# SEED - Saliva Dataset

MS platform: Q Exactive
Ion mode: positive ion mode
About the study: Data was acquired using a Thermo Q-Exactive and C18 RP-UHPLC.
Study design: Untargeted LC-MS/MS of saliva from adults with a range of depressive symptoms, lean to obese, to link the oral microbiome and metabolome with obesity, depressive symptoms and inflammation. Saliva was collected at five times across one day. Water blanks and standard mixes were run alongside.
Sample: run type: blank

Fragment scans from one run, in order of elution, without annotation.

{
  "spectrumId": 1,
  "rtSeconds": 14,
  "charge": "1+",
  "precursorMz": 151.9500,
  "mzs": [107.9599,128.0190,92.9005,100.0244,108.9610,129.0200,133.9269,134.0598,111.9687,81.0703,146.0293,124.0758,144.9370,125.0734],
  "intensities": [100.0,24.1,16.1,13.7,7.2,6.9,6.4,6.0,4.5,4.0,3.8,3.8,3.5,3.4]
}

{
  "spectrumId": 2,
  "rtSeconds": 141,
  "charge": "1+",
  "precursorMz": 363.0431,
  "mzs": [353.0598,363.0444,335.0489,208.0396,226.0509,180.0449,84.9600,198.0571,354.0656,303.0682,339.8723,145.8833],
  "intensities": [100.0,45.2,37.2,33.5,9.1,6.8,6.0,4.4,4.4,4.3,3.9,3.9]
}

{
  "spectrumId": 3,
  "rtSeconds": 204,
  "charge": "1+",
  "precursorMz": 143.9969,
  "mzs": [122.0192,84.9598,120.0236,102.9703,97.0076,79.0182,121.9664,120.9810,88.0232,104.0086,78.9973],
  "intensities": [100.0,74.8,25.2,13.8,13.2,7.4,7.3,5.7,3.9,3.4,3.1]
}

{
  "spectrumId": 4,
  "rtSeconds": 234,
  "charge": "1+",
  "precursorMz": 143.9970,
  "mzs": [122.0193,84.9599,120.0237,102.9704,97.0076,79.0181,121.9664,88.0233,120.9809,78.9972,56.9654,134.0126],
  "intensities": [100.0,75.2,21.9,16.0,12.2,9.1,8.8,6.2,4.4,3.3,3.2,3.1]
}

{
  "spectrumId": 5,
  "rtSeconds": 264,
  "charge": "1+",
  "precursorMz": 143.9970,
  "mzs": [122.0194,84.9599,120.0237,102.9704,79.0182,97.0078,121.9662,88.0233,120.9810,70.0130],
  "intensities": [100.0,82.2,14.9,13.7,13.5,10.7,10.1,5.6,4.7,3.1]
}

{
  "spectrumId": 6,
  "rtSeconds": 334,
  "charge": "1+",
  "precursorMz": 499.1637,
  "mzs": [143.0014,161.0122,185.0121,98.9753,499.1649,277.0746,251.0583,471.1668,116.9857,453.1572,124.9910,259.0651,203.0226,361.6887],
  "intensities": [100.0,70.5,51.3,47.3,37.1,26.7,26.1,25.3,25.1,12.5,12.4,11.5,8.1,7.7]
}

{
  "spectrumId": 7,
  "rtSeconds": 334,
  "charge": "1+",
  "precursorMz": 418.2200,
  "mzs": [119.0856,120.0889,121.0922],
  "intensities": [100.0,72.7,18.2]
}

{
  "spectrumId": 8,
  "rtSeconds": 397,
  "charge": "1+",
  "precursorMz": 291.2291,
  "mzs": [291.2285,221.8459,109.7638,163.6344,140.7921,98.3630,52.6874,50.5844],
  "intensities": [100.0,5.8,5.5,5.0,4.9,4.8,3.9,3.8]
}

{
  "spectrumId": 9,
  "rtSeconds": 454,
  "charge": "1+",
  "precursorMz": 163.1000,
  "mzs": [113.9638,163.0980,131.9744,72.9375,90.9478,112.9670,71.9297,154.9904,123.0787],
  "intensities": [100.0,45.0,41.3,28.8,11.6,4.8,4.3,3.4,3.0]
}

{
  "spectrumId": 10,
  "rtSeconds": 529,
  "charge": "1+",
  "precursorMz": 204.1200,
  "mzs": [113.9637,131.9743,154.9902,163.0979,72.9375,112.9668],
  "intensities": [100.0,53.8,14.2,8.1,5.7,3.1]
}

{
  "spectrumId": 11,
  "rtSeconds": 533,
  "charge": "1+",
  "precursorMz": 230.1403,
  "mzs": [230.1418,148.0868,189.1135,56.9716],
  "intensities": [100.0,15.4,11.0,5.4]
}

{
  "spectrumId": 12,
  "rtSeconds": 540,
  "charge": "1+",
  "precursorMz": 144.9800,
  "mzs": [121.9662,62.9295,103.9555,144.9822],
  "intensities": [100.0,18.8,10.9,5.1]
}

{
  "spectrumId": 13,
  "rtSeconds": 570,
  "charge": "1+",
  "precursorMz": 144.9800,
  "mzs": [121.9662,62.9295,103.9556,144.9823],
  "intensities": [100.0,18.5,11.6,4.7]
}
